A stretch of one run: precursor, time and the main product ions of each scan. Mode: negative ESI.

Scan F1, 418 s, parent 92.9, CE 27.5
{"mzs": [93.0], "intensities": [100]}

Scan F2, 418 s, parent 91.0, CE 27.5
{"mzs": [58.9,70.9,88.9,91.0], "intensities": [4,6,3,100]}

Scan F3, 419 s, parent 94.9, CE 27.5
{"mzs": [94.2,94.9], "intensities": [24,100]}

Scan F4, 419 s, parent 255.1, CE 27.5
{"mzs": [193.1,211.0,212.1,231.8,236.7,237.6,245.0,245.9,246.9,247.5,255.0], "intensities": [3,6,2,9,100,21,5,15,9,11,24]}

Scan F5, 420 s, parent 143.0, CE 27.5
{"mzs": [98.9,115.1,124.9,143.1], "intensities": [3,1,4,100]}

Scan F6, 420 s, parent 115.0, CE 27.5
{"mzs": [71.0,97.0,115.0], "intensities": [3,2,100]}

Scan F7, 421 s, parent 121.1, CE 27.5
{"mzs": [77.0,121.0], "intensities": [4,100]}

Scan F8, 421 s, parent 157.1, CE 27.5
{"mzs": [109.9,111.1,112.3,113.0,126.9,129.1,138.1,139.0,157.1], "intensities": [1,1,3,5,1,1,1,5,100]}

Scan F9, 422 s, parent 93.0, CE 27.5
{"mzs": [91.9,92.9], "intensities": [1,100]}

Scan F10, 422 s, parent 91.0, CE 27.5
{"mzs": [59.1,71.0,89.0,91.0], "intensities": [4,4,3,100]}

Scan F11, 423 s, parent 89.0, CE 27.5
{"mzs": [87.9,89.0], "intensities": [3,100]}

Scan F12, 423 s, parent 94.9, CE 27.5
{"mzs": [94.1,94.9], "intensities": [8,100]}

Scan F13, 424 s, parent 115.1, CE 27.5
{"mzs": [71.0,97.0,115.0], "intensities": [1,2,100]}

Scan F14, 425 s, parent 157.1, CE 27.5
{"mzs": [101.0,111.1,112.3,113.1,116.9,138.1,138.9,157.0], "intensities": [1,1,2,5,1,1,7,100]}

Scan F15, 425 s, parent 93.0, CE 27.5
{"mzs": [92.9], "intensities": [100]}

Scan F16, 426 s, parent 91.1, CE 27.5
{"mzs": [59.0,71.0,88.9,91.0], "intensities": [5,6,2,100]}

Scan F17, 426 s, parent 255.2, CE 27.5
{"mzs": [133.2,150.0,157.5,193.0,194.9,209.1,211.0,212.2,233.4,235.9,236.9,238.0,246.1,247.2,255.0], "intensities": [3,3,2,7,10,3,8,2,5,28,100,8,23,4,67]}

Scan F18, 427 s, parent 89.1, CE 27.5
{"mzs": [88.1,89.0], "intensities": [10,100]}

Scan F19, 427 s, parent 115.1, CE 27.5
{"mzs": [71.0,97.0,114.9], "intensities": [1,2,100]}

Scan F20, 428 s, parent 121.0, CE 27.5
{"mzs": [76.9,93.0,120.9], "intensities": [6,1,100]}

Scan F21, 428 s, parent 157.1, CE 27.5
{"mzs": [111.1,112.2,113.0,126.1,129.0,137.9,139.1,157.0], "intensities": [1,1,7,1,1,1,3,100]}

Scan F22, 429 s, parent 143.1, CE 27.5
{"mzs": [59.0,87.1,97.2,99.0,100.0,111.0,112.9,114.1,114.8,124.1,125.1,143.0], "intensities": [1,1,1,7,1,1,1,1,1,1,4,100]}

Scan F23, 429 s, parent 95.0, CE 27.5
{"mzs": [94.8], "intensities": [100]}

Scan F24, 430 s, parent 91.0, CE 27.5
{"mzs": [58.9,71.0,89.0,91.0], "intensities": [7,4,3,100]}

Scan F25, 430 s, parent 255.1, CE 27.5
{"mzs": [114.4,192.1,193.2,197.0,210.9,236.7,237.8,243.7,245.9,255.0], "intensities": [4,4,7,2,7,100,12,3,5,17]}

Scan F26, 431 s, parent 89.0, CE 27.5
{"mzs": [88.0,89.0], "intensities": [5,100]}

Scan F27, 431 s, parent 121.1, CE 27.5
{"mzs": [76.9,120.9], "intensities": [4,100]}

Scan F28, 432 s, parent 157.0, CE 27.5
{"mzs": [95.1,99.0,113.0,114.1,129.1,138.2,138.9,157.0], "intensities": [1,1,9,1,2,2,5,100]}

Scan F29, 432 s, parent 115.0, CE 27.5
{"mzs": [71.1,97.0,115.1], "intensities": [2,1,100]}

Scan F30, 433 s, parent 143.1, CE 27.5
{"mzs": [83.0,98.8,115.0,124.2,125.0,143.0], "intensities": [1,5,1,1,4,100]}

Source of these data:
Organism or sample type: Rattus norvegicus
Instrument: Thermo Q Exactive Orbitrap
Study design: Study of cerebral metabolite pools in rat brain after acute cocaine injection and after withdrawal following repeated cocaine, compared with controls.
Material: brain tissue
Method: negative mode, reversed phase C18-PFP
Run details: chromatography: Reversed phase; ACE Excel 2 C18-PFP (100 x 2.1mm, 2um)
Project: Cocaine administration and withdrawal
